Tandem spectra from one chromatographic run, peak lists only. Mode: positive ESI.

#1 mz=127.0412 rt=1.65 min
81.040 : 8%, 84.967 : 100%, 86.968 : 11%, 90.022 : 10%, 104.954 : 5%, 127.044 : 82%

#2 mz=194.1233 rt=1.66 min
89.067 : 6%, 135.050 : 43%, 163.007 : 6%, 169.976 : 7%, 169.991 : 9%, 170.980 : 6%, 182.036 : 8%, 194.121 : 100%

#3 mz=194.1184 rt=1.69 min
84.954 : 4%, 133.107 : 4%, 135.047 : 17%, 135.125 : 5%, 141.992 : 4%, 152.912 : 4%, 153.968 : 5%, 158.973 : 4%, 161.053 : 6%, 169.979 : 7%, 170.974 : 13%, 185.001 : 5%, 194.122 : 100%

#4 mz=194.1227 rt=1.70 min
81.078 : 7%, 135.053 : 23%, 170.976 : 22%, 172.984 : 5%, 179.114 : 8%, 189.005 : 10%, 190.994 : 10%, 194.123 : 100%

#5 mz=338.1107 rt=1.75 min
118.918 : 43%, 207.986 : 26%, 220.964 : 46%, 221.871 : 24%, 234.854 : 24%, 238.962 : 34%, 274.901 : 27%, 292.910 : 53%, 294.919 : 41%, 299.957 : 27%, 318.981 : 27%, 331.216 : 33%, 333.945 : 41%, 338.109 : 100%

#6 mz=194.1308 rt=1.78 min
93.030 : 26%, 98.985 : 21%, 107.967 : 32%, 133.090 : 29%, 133.115 : 38%, 134.066 : 24%, 135.048 : 100%, 136.014 : 24%, 141.974 : 25%, 147.007 : 33%, 152.895 : 29%, 153.034 : 29%, 161.038 : 26%, 166.984 : 27%, 169.976 : 18%, 174.161 : 25%, 183.007 : 32%, 190.009 : 33%

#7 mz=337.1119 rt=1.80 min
148.860 : 43%, 163.027 : 39%, 200.030 : 48%, 225.036 : 50%, 245.079 : 35%, 258.973 : 44%, 269.043 : 50%, 271.962 : 43%, 278.945 : 46%, 291.933 : 56%, 295.953 : 46%, 307.134 : 41%, 313.058 : 39%, 331.223 : 100%, 332.873 : 43%

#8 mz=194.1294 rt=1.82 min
135.049 : 100%, 155.981 : 15%, 170.966 : 21%, 175.036 : 21%, 183.102 : 32%, 188.982 : 17%

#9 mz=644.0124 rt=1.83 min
232.932 : 9%, 293.169 : 10%, 406.768 : 13%, 413.153 : 10%, 433.329 : 10%, 443.423 : 8%, 449.807 : 10%, 457.437 : 11%, 481.054 : 9%, 498.010 : 8%, 526.979 : 8%, 545.026 : 9%, 551.894 : 9%, 555.454 : 10%, 587.924 : 10%, 615.620 : 12%, 641.008 : 9%, 644.010 : 100%

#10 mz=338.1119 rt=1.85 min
116.046 : 29%, 169.010 : 20%, 178.963 : 17%, 238.925 : 18%, 240.835 : 15%, 248.913 : 14%, 250.960 : 12%, 255.773 : 20%, 259.130 : 14%, 276.327 : 13%, 279.910 : 23%, 285.913 : 18%, 291.996 : 17%, 315.939 : 14%, 331.223 : 14%, 338.112 : 100%

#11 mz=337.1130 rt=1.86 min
119.066 : 52%, 143.038 : 50%, 152.123 : 57%, 176.938 : 50%, 193.970 : 50%, 210.841 : 48%, 282.893 : 54%, 282.934 : 46%, 289.903 : 100%, 290.899 : 52%, 303.962 : 48%, 307.001 : 59%, 311.341 : 89%, 311.893 : 54%, 323.916 : 48%, 325.044 : 54%, 331.224 : 48%, 332.234 : 54%

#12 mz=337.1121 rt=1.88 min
83.096 : 6%, 142.036 : 10%, 193.103 : 6%, 204.891 : 9%, 224.853 : 7%, 228.858 : 5%, 232.901 : 9%, 247.998 : 7%, 283.937 : 6%, 296.145 : 10%, 296.209 : 5%, 299.991 : 5%, 300.019 : 7%, 328.094 : 9%, 331.221 : 6%, 337.108 : 100%

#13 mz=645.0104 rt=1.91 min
145.983 : 68%, 369.375 : 53%, 374.167 : 87%, 380.109 : 62%, 401.348 : 100%, 447.775 : 62%, 454.808 : 66%, 538.560 : 77%, 539.941 : 60%, 540.995 : 74%, 544.986 : 57%, 547.639 : 87%, 549.881 : 68%, 572.343 : 60%, 598.929 : 60%, 602.988 : 68%, 606.249 : 66%, 622.010 : 57%

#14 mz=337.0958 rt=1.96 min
159.975 : 51%, 171.066 : 57%, 189.007 : 40%, 219.866 : 57%, 229.042 : 60%, 244.927 : 70%, 257.293 : 60%, 260.959 : 64%, 272.903 : 77%, 275.090 : 70%, 289.898 : 100%, 293.892 : 51%, 294.183 : 45%, 296.937 : 55%, 312.204 : 43%, 314.960 : 49%, 331.218 : 98%, 335.147 : 51%

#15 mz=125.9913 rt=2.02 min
81.080 : 4%, 84.967 : 100%, 85.972 : 6%, 88.019 : 5%, 102.978 : 13%

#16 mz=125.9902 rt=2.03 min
78.995 : 6%, 84.049 : 3%, 84.967 : 100%, 85.946 : 5%, 102.976 : 24%, 108.050 : 5%, 120.010 : 3%, 120.986 : 12%

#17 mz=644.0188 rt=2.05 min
138.059 : 48%, 267.946 : 50%, 337.754 : 54%, 357.239 : 70%, 425.899 : 61%, 449.509 : 67%, 455.438 : 100%, 461.892 : 54%, 475.191 : 72%, 499.373 : 85%, 500.025 : 48%, 503.345 : 72%, 544.354 : 65%, 546.994 : 74%, 561.895 : 61%, 566.552 : 50%, 582.922 : 52%, 622.041 : 50%

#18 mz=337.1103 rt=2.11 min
152.986 : 5%, 181.065 : 7%, 220.020 : 5%, 223.106 : 5%, 275.163 : 6%, 292.905 : 6%, 293.119 : 7%, 294.922 : 7%, 300.934 : 6%, 301.907 : 5%, 313.205 : 8%, 313.917 : 7%, 314.178 : 5%, 325.902 : 8%, 327.049 : 5%, 331.228 : 6%, 333.351 : 6%, 337.106 : 100%

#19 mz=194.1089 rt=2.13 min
85.106 : 29%, 99.995 : 30%, 107.056 : 22%, 121.087 : 30%, 135.050 : 100%, 137.030 : 39%, 138.944 : 25%, 146.033 : 24%, 147.963 : 36%, 151.955 : 28%, 152.972 : 26%, 166.944 : 23%, 167.026 : 28%, 172.997 : 27%, 173.960 : 28%, 175.964 : 39%, 188.967 : 27%, 191.001 : 24%

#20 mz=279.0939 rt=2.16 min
124.092 : 21%, 125.087 : 5%, 156.018 : 16%, 163.152 : 5%, 185.782 : 6%, 186.046 : 7%, 204.045 : 16%, 213.117 : 7%, 213.916 : 6%, 216.972 : 4%, 221.230 : 4%, 227.944 : 6%, 229.046 : 5%, 236.972 : 5%, 246.987 : 5%, 250.970 : 5%, 263.937 : 6%, 279.094 : 100%

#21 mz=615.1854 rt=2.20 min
180.051 : 5%, 276.105 : 6%, 301.077 : 21%, 323.063 : 5%, 324.000 : 5%, 337.106 : 100%, 337.151 : 5%, 338.117 : 15%, 339.111 : 5%, 344.992 : 5%, 369.272 : 5%, 471.484 : 5%, 525.899 : 5%, 526.542 : 4%, 529.056 : 7%, 547.078 : 5%, 548.036 : 5%, 564.088 : 5%

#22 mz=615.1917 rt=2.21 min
116.034 : 12%, 156.013 : 9%, 301.038 : 9%, 301.062 : 9%, 337.049 : 10%, 337.107 : 100%, 338.107 : 33%, 353.056 : 11%, 372.989 : 8%, 412.810 : 8%, 440.926 : 9%, 454.050 : 10%, 491.483 : 9%, 512.947 : 8%, 528.079 : 8%, 536.070 : 8%, 569.500 : 8%, 577.328 : 12%

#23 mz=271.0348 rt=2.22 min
92.056 : 13%, 108.051 : 14%, 116.033 : 6%, 156.017 : 100%, 157.020 : 8%, 158.013 : 3%, 271.034 : 45%

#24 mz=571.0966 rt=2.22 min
292.974 : 3%, 293.012 : 14%, 294.021 : 6%, 295.010 : 4%, 301.075 : 100%, 302.080 : 15%, 303.068 : 4%, 336.188 : 3%, 363.022 : 2%, 496.986 : 2%, 502.003 : 2%, 508.974 : 2%

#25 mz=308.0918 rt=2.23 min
108.050 : 85%, 111.038 : 27%, 120.051 : 100%, 123.084 : 35%, 124.092 : 28%, 128.958 : 28%, 148.060 : 51%, 156.018 : 57%, 184.007 : 27%, 189.992 : 27%, 209.032 : 38%, 231.991 : 35%, 241.114 : 39%, 256.063 : 30%, 274.038 : 38%, 288.032 : 30%, 302.906 : 31%, 308.094 : 58%

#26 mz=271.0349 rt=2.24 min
92.056 : 12%, 108.051 : 12%, 116.034 : 3%, 156.017 : 100%, 157.020 : 8%, 158.013 : 3%, 271.035 : 47%

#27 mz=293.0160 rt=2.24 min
180.956 : 5%, 200.087 : 4%, 248.069 : 3%, 262.964 : 2%, 275.991 : 4%, 291.365 : 3%, 293.017 : 100%

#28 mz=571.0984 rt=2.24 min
271.033 : 4%, 291.780 : 3%, 293.014 : 17%, 293.188 : 3%, 294.014 : 7%, 295.019 : 2%, 301.018 : 3%, 301.075 : 100%, 302.030 : 4%, 302.076 : 11%, 303.073 : 3%, 411.039 : 2%, 415.034 : 2%, 440.979 : 3%, 487.935 : 2%, 523.913 : 2%

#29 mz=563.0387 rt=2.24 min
116.036 : 3%, 138.929 : 3%, 156.016 : 6%, 195.983 : 2%, 271.036 : 13%, 293.016 : 100%, 294.017 : 17%, 295.013 : 12%, 301.011 : 2%, 311.029 : 3%, 327.192 : 2%, 337.361 : 2%, 345.002 : 3%, 363.015 : 4%, 364.009 : 2%, 474.899 : 2%, 485.383 : 2%, 490.291 : 3%

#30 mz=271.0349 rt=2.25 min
92.057 : 11%, 108.051 : 14%, 116.034 : 4%, 156.016 : 100%, 157.019 : 7%, 158.014 : 2%, 271.034 : 46%

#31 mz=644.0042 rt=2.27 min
264.991 : 80%, 323.077 : 68%, 329.159 : 59%, 396.885 : 52%, 439.911 : 66%, 444.533 : 61%, 465.662 : 100%, 468.952 : 52%, 469.023 : 57%, 474.910 : 61%, 514.758 : 59%, 525.039 : 61%, 531.902 : 59%, 537.309 : 66%, 546.901 : 68%, 598.420 : 86%, 622.027 : 61%, 640.969 : 64%

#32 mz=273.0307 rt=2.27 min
80.060 : 7%, 91.022 : 8%, 92.055 : 22%, 108.051 : 20%, 109.056 : 28%, 117.037 : 11%, 120.063 : 11%, 156.017 : 100%, 156.996 : 8%, 157.020 : 73%, 157.994 : 7%, 158.013 : 24%, 158.925 : 8%, 159.016 : 12%, 179.987 : 7%, 210.952 : 7%, 226.957 : 9%, 273.033 : 29%

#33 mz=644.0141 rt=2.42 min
99.099 : 9%, 115.092 : 8%, 145.049 : 9%, 243.943 : 9%, 316.932 : 16%, 356.923 : 8%, 386.860 : 10%, 406.820 : 8%, 446.762 : 8%, 448.460 : 10%, 448.897 : 12%, 472.343 : 11%, 477.993 : 8%, 494.564 : 8%, 625.300 : 8%, 641.002 : 23%, 641.804 : 8%, 644.012 : 100%

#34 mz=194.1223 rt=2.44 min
95.093 : 10%, 108.978 : 8%, 128.049 : 9%, 135.052 : 21%, 147.041 : 10%, 151.975 : 13%, 162.996 : 8%, 165.059 : 11%, 170.974 : 8%, 177.016 : 8%, 179.119 : 13%, 194.123 : 100%

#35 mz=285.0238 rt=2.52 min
92.057 : 13%, 108.051 : 19%, 130.023 : 4%, 156.016 : 100%, 157.020 : 9%, 158.010 : 3%, 285.022 : 48%

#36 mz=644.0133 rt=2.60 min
183.002 : 9%, 278.032 : 9%, 300.836 : 9%, 328.060 : 9%, 362.838 : 11%, 422.449 : 12%, 423.736 : 10%, 488.541 : 12%, 491.967 : 11%, 498.285 : 9%, 504.017 : 13%, 535.876 : 8%, 537.300 : 11%, 539.901 : 9%, 551.119 : 10%, 573.038 : 18%, 576.843 : 8%, 644.009 : 100%

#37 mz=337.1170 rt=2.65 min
83.030 : 73%, 165.069 : 54%, 188.017 : 51%, 208.970 : 51%, 225.899 : 61%, 239.022 : 54%, 253.925 : 73%, 278.190 : 66%, 282.079 : 76%, 298.702 : 100%, 305.047 : 44%, 310.897 : 44%, 311.923 : 56%, 313.208 : 85%, 322.401 : 49%, 325.042 : 66%, 333.896 : 54%, 334.247 : 56%

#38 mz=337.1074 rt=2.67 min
145.056 : 3%, 174.913 : 5%, 195.058 : 4%, 268.927 : 5%, 269.988 : 4%, 289.945 : 3%, 292.981 : 3%, 294.952 : 7%, 295.021 : 7%, 311.983 : 6%, 312.022 : 4%, 313.062 : 3%, 313.202 : 3%, 314.214 : 4%, 329.200 : 4%, 330.274 : 6%, 332.919 : 6%, 337.107 : 100%

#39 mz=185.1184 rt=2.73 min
114.972 : 8%, 116.979 : 8%, 119.963 : 13%, 120.990 : 11%, 125.992 : 9%, 127.101 : 11%, 131.980 : 10%, 143.975 : 12%, 145.963 : 9%, 156.969 : 10%, 160.972 : 9%, 162.014 : 14%, 163.017 : 11%, 166.000 : 10%, 168.064 : 8%, 169.976 : 11%, 174.096 : 10%, 185.120 : 100%

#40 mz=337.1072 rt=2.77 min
92.113 : 6%, 98.984 : 5%, 116.007 : 5%, 127.044 : 8%, 198.097 : 8%, 221.061 : 5%, 224.943 : 5%, 236.082 : 8%, 250.917 : 9%, 255.892 : 8%, 269.046 : 4%, 271.090 : 12%, 271.717 : 10%, 293.964 : 5%, 294.020 : 5%, 319.913 : 5%, 335.166 : 4%, 337.106 : 100%

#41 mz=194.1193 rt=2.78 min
84.965 : 5%, 117.008 : 5%, 133.981 : 5%, 134.044 : 6%, 135.009 : 6%, 135.050 : 25%, 138.069 : 6%, 151.007 : 7%, 152.126 : 4%, 154.009 : 6%, 154.997 : 6%, 169.003 : 6%, 170.976 : 5%, 172.959 : 5%, 182.038 : 6%, 189.124 : 9%, 190.140 : 8%, 194.121 : 100%

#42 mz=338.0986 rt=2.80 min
112.998 : 78%, 130.069 : 50%, 140.072 : 53%, 148.996 : 44%, 184.019 : 89%, 219.010 : 47%, 285.171 : 56%, 302.902 : 89%, 306.234 : 56%, 308.189 : 58%, 309.045 : 83%, 313.067 : 47%, 316.915 : 67%, 318.397 : 92%, 327.853 : 61%, 329.183 : 50%, 331.214 : 100%, 335.164 : 81%

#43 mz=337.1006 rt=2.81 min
76.936 : 54%, 132.998 : 59%, 136.942 : 70%, 150.972 : 92%, 173.016 : 68%, 174.988 : 59%, 224.949 : 65%, 236.893 : 68%, 238.986 : 100%, 247.082 : 73%, 279.114 : 76%, 286.888 : 68%, 291.933 : 76%, 298.047 : 92%, 304.938 : 70%, 320.198 : 86%, 325.399 : 68%, 325.994 : 81%

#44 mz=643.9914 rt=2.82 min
184.028 : 71%, 207.045 : 87%, 221.087 : 78%, 264.947 : 71%, 369.353 : 71%, 428.102 : 69%, 444.852 : 76%, 449.783 : 71%, 470.342 : 76%, 498.459 : 76%, 500.373 : 67%, 501.661 : 82%, 562.305 : 80%, 565.903 : 91%, 567.562 : 67%, 596.180 : 76%, 604.535 : 98%, 605.530 : 100%

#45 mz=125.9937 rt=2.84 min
84.968 : 100%, 102.979 : 22%, 116.976 : 3%

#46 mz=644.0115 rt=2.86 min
382.323 : 14%, 405.919 : 7%, 414.469 : 9%, 437.498 : 7%, 486.424 : 8%, 510.463 : 7%, 514.804 : 7%, 515.956 : 8%, 530.604 : 11%, 562.488 : 10%, 566.779 : 9%, 571.809 : 8%, 582.457 : 11%, 603.044 : 8%, 604.795 : 7%, 609.040 : 7%, 622.029 : 7%, 644.011 : 100%

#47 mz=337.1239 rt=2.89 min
136.924 : 51%, 144.996 : 54%, 161.012 : 71%, 185.019 : 57%, 203.090 : 63%, 221.052 : 49%, 233.103 : 57%, 256.897 : 51%, 258.859 : 83%, 268.942 : 74%, 276.049 : 77%, 287.908 : 51%, 292.947 : 100%, 294.973 : 71%, 301.876 : 60%, 313.924 : 63%, 315.229 : 71%, 326.945 : 69%

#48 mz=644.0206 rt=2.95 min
177.033 : 8%, 241.185 : 8%, 257.090 : 7%, 341.766 : 7%, 367.291 : 8%, 404.356 : 8%, 423.114 : 7%, 444.984 : 8%, 487.367 : 6%, 487.538 : 6%, 537.424 : 6%, 562.140 : 10%, 581.608 : 8%, 592.055 : 7%, 634.897 : 7%, 641.521 : 7%, 642.043 : 10%, 644.013 : 100%

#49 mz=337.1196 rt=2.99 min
100.082 : 76%, 181.019 : 62%, 183.025 : 65%, 198.955 : 68%, 213.962 : 65%, 217.074 : 88%, 235.097 : 85%, 250.947 : 82%, 253.043 : 65%, 268.096 : 71%, 270.014 : 88%, 292.071 : 76%, 294.019 : 68%, 294.944 : 85%, 297.014 : 65%, 304.093 : 100%, 311.011 : 76%, 322.944 : 68%

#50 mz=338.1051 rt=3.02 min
114.959 : 41%, 120.086 : 57%, 123.115 : 41%, 187.026 : 80%, 194.878 : 47%, 217.942 : 53%, 240.965 : 45%, 258.938 : 100%, 270.080 : 47%, 274.066 : 45%, 281.013 : 49%, 292.910 : 47%, 295.957 : 80%, 301.288 : 53%, 305.901 : 43%, 307.885 : 75%, 313.211 : 67%, 331.213 : 80%

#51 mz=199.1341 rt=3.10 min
74.939 : 4%, 114.015 : 4%, 126.961 : 4%, 137.059 : 3%, 140.968 : 3%, 158.977 : 7%, 163.010 : 3%, 175.972 : 3%, 176.016 : 4%, 176.062 : 4%, 176.976 : 12%, 177.074 : 4%, 177.976 : 3%, 183.175 : 3%, 191.148 : 3%, 194.997 : 7%, 199.134 : 100%

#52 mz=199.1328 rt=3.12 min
84.089 : 6%, 97.033 : 5%, 111.051 : 6%, 144.062 : 8%, 153.000 : 6%, 158.969 : 11%, 165.061 : 7%, 174.978 : 5%, 175.969 : 5%, 176.067 : 6%, 176.980 : 18%, 178.070 : 5%, 180.840 : 7%, 187.105 : 6%, 192.918 : 7%, 192.994 : 7%, 195.027 : 6%, 199.135 : 100%

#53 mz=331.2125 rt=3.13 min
80.958 : 8%, 173.003 : 9%, 193.027 : 8%, 198.944 : 8%, 210.941 : 8%, 219.983 : 11%, 240.936 : 8%, 242.940 : 9%, 263.984 : 8%, 264.955 : 11%, 281.041 : 9%, 291.987 : 9%, 296.897 : 10%, 297.685 : 9%, 306.210 : 10%, 309.048 : 10%, 329.190 : 15%, 331.210 : 100%

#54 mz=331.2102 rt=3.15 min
127.996 : 4%, 165.059 : 4%, 172.949 : 7%, 227.098 : 5%, 239.005 : 4%, 254.886 : 4%, 255.960 : 5%, 262.046 : 4%, 265.250 : 6%, 275.154 : 5%, 285.936 : 6%, 287.826 : 9%, 298.082 : 4%, 306.077 : 6%, 312.190 : 4%, 319.656 : 6%, 329.201 : 12%, 331.212 : 100%

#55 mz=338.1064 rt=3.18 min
119.090 : 17%, 129.104 : 20%, 154.124 : 17%, 177.077 : 17%, 181.072 : 21%, 209.882 : 17%, 254.900 : 17%, 274.000 : 16%, 274.911 : 15%, 278.904 : 16%, 280.135 : 17%, 285.097 : 17%, 294.970 : 14%, 295.686 : 15%, 299.036 : 19%, 300.976 : 14%, 312.949 : 18%, 338.109 : 100%

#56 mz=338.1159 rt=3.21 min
116.989 : 23%, 128.066 : 30%, 155.076 : 38%, 195.983 : 20%, 198.027 : 23%, 206.933 : 21%, 216.892 : 21%, 220.886 : 26%, 269.083 : 31%, 273.076 : 20%, 292.052 : 22%, 313.894 : 20%, 316.158 : 28%, 317.219 : 24%, 322.785 : 24%, 332.933 : 20%, 332.968 : 20%, 338.112 : 100%

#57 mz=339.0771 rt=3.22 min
154.067 : 7%, 156.071 : 7%, 172.161 : 5%, 183.990 : 5%, 193.910 : 7%, 202.049 : 6%, 205.953 : 7%, 265.100 : 6%, 295.198 : 6%, 295.970 : 6%, 305.904 : 8%, 314.920 : 7%, 315.089 : 8%, 315.900 : 6%, 317.173 : 9%, 337.066 : 6%, 337.108 : 100%, 339.080 : 66%

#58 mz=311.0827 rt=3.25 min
92.056 : 10%, 99.054 : 4%, 127.058 : 5%, 140.923 : 6%, 156.013 : 11%, 156.078 : 30%, 195.990 : 5%, 214.252 : 4%, 218.027 : 7%, 245.107 : 6%, 266.917 : 5%, 272.153 : 6%, 276.036 : 7%, 278.962 : 5%, 281.025 : 5%, 297.926 : 6%, 304.941 : 7%, 311.085 : 100%

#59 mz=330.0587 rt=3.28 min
149.059 : 12%, 156.019 : 25%, 161.066 : 12%, 170.069 : 13%, 172.985 : 12%, 174.960 : 12%, 183.902 : 20%, 184.097 : 11%, 201.048 : 18%, 213.972 : 12%, 223.033 : 13%, 231.989 : 14%, 263.051 : 17%, 265.161 : 13%, 305.135 : 19%, 311.087 : 35%, 325.086 : 15%, 330.060 : 100%

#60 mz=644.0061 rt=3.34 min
196.933 : 8%, 280.095 : 10%, 301.932 : 8%, 403.805 : 8%, 406.914 : 9%, 475.364 : 9%, 484.099 : 11%, 513.556 : 10%, 516.061 : 9%, 550.350 : 10%, 554.815 : 8%, 559.928 : 14%, 559.999 : 11%, 562.969 : 10%, 576.981 : 8%, 581.117 : 10%, 631.353 : 13%, 644.009 : 100%

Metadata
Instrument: impact
Study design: Fecal metabolomics of healthy rural infants sampled repeatedly over a series of study visits in a legume supplementation study. The design supports comparing metabolite profiles across study days within the same infants.
Sample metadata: run type: standard; method: C18 reverse phase, ESI positive, Maxis Impact HD
Dataset: Malawi Legume Study
